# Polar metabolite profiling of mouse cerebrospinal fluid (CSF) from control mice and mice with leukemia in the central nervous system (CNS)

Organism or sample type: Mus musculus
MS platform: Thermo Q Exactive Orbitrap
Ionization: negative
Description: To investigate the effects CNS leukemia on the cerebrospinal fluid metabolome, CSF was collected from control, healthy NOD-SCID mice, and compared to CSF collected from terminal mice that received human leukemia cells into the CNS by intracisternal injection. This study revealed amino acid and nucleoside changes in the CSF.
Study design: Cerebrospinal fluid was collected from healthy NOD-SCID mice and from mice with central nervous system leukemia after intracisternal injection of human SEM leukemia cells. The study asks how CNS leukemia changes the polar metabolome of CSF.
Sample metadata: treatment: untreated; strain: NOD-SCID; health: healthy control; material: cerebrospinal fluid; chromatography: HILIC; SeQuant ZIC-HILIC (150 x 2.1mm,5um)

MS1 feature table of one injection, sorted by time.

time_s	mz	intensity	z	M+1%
128	224.039	4.6e5	-	-
129	517.990	2.2e6	1	25
129	277.581	4.8e5	-	-
129	299.041	3.9e6	1	13
129	304.113	3.9e6	1	11
129	481.998	1.6e6	1	16
129	246.039	1.3e6	-	-
129	697.216	1.3e6	1	30
129	237.125	1.2e6	1	13
129	171.103	1.2e6	-	-
129	209.009	1.1e6	-	-
129	312.055	9.7e5	1	21
129	561.971	8.9e5	1	21
129	285.126	8.0e5	-	-
129	449.049	7.0e5	-	-
129	513.995	6.9e5	1	22
129	195.030	6.6e5	-	-
129	435.034	6.4e5	1	16
129	258.120	5.4e5	-	-
129	224.057	5.4e5	-	-
129	300.182	5.4e5	-	-
129	521.995	5.3e5	1	21
129	269.031	5.0e5	-	-
129	315.143	5.0e5	-	-
129	551.939	4.4e5	1	12
131	646.988	3.0e6	1	34
131	394.118	1.7e6	1	19
131	577.028	7.4e5	1	22
131	421.018	6.0e5	1	7
131	496.067	5.1e5	-	-
131	661.058	4.3e6	1	30
131	115.076	3.3e6	1	7
133	135.050	8.6e5	-	-
133	170.979	7.4e5	-	-
133	289.029	4.7e5	-	-
133	334.051	4.6e5	1	9
134	107.061	5.2e6	-	-
134	197.009	2.1e6	1	11
134	105.960	4.4e5	-	-
136	151.051	5.0e6	-	-
136	238.055	2.8e6	-	-
136	208.025	1.7e6	-	-
136	135.051	1.3e6	-	-
136	331.973	1.3e6	-	-
136	253.047	1.3e6	-	-
136	391.082	8.4e5	-	-
136	123.902	7.0e5	-	-
137	89.024	1.9e6	-	-
139	135.061	1.5e6	-	-
139	135.051	1.1e6	-	-
139	491.106	6.6e5	-	-
139	145.077	5.9e5	-	-
139	135.014	5.6e5	-	-
139	757.138	4.5e5	-	-
141	497.093	1.3e6	1	29
141	207.012	6.1e5	-	-
141	134.049	5.3e5	-	-
142	129.056	4.2e6	1	7
142	135.062	1.5e6	-	-
142	259.034	1.1e6	-	-
142	229.023	6.1e5	1	3
142	239.056	4.4e5	-	-
144	155.986	5.2e6	1	7
144	238.064	9.5e5	1	17
144	140.035	8.1e5	-	-
144	108.046	7.2e5	-	-
144	178.983	6.4e5	-	-
144	125.988	6.4e5	-	-
144	201.973	6.2e5	-	-
144	197.049	5.4e5	-	-
144	285.025	5.2e5	-	-
144	257.030	5.2e5	-	-
144	121.077	5.0e5	-	-
144	197.013	4.4e5	-	-
145	236.048	7.6e5	-	-
145	199.976	1.6e6	-	-
145	193.025	1.5e6	-	-
145	122.044	1.1e6	-	-
145	152.055	5.1e5	-	-
145	336.977	4.9e5	-	-
147	150.039	9.8e5	-	-
147	126.996	9.2e5	-	-
147	137.063	6.3e5	-	-
147	149.000	5.4e5	-	-
147	117.046	4.9e5	-	-
147	100.986	4.7e5	-	-
149	119.062	1.0e6	-	-
149	130.051	9.8e5	-	-
149	106.017	7.4e5	-	-
149	112.986	7.1e5	-	-
149	112.040	6.7e5	-	-
149	91.040	4.9e5	-	-
149	163.025	4.4e5	-	-
150	166.070	2.1e6	-	-
150	163.051	9.1e5	-	-
150	152.035	6.3e5	-	-
152	369.047	3.9e6	1	20
152	136.054	1.8e6	1	13
152	167.046	1.8e6	1	14
152	137.036	1.4e6	-	-
